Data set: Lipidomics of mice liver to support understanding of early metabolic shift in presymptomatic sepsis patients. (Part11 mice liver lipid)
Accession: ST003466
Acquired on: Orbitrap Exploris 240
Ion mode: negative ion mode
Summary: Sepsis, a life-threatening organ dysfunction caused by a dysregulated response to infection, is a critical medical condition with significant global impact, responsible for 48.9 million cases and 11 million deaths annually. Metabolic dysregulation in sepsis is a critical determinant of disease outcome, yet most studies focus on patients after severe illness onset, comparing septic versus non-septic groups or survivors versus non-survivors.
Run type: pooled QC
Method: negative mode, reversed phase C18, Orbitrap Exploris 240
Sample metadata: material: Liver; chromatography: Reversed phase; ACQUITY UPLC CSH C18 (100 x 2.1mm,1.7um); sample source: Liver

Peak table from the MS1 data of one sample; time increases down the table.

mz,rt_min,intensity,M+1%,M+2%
203.074,14.20,6.1e5,-,-
1475.121,14.20,4.8e5,96,67
803.197,14.20,4.5e5,-,-
1356.303,14.20,4.2e5,81,-
1298.221,14.20,4.0e5,-,-
679.608,14.20,3.3e5,-,-
330.837,14.20,3.1e5,-,-
331.087,14.20,2.8e5,-,-
1355.299,14.20,2.5e5,-,-
330.588,14.20,2.3e5,-,-
330.337,14.20,2.2e5,-,-
1100.273,14.21,1.2e6,76,49
299.043,14.21,9.5e5,-,-
927.678,14.21,7.8e5,66,-
951.234,14.21,7.2e5,81,71
201.071,14.21,5.9e5,-,-
729.177,14.21,3.9e5,-,-
727.108,14.21,3.1e5,-,-
1359.185,14.21,2.5e5,-,-
949.164,14.21,2.4e5,94,-
1433.315,14.21,2.3e5,-,-
644.851,14.21,2.3e5,-,-
1206.070,14.21,2.1e5,109,-
1473.125,14.21,2.1e5,139,-
463.114,14.21,2.1e5,-,-
300.902,14.21,2.0e5,-,-
1263.141,14.21,1.8e5,-,-
445.085,14.22,6.9e5,-,-
1129.264,14.22,5.6e5,107,99
1428.119,14.22,5.4e5,-,-
1435.310,14.22,4.2e5,118,-
1283.095,14.22,3.1e5,-,-
462.116,14.22,2.7e5,-,-
1040.217,14.22,2.7e5,86,73
593.122,14.22,2.6e5,-,-
818.159,14.22,2.2e5,-,-
1449.213,14.22,2.1e5,-,-
1337.271,14.23,1.1e6,-,-
995.665,14.23,3.3e5,-,-
817.158,14.23,2.6e5,-,-
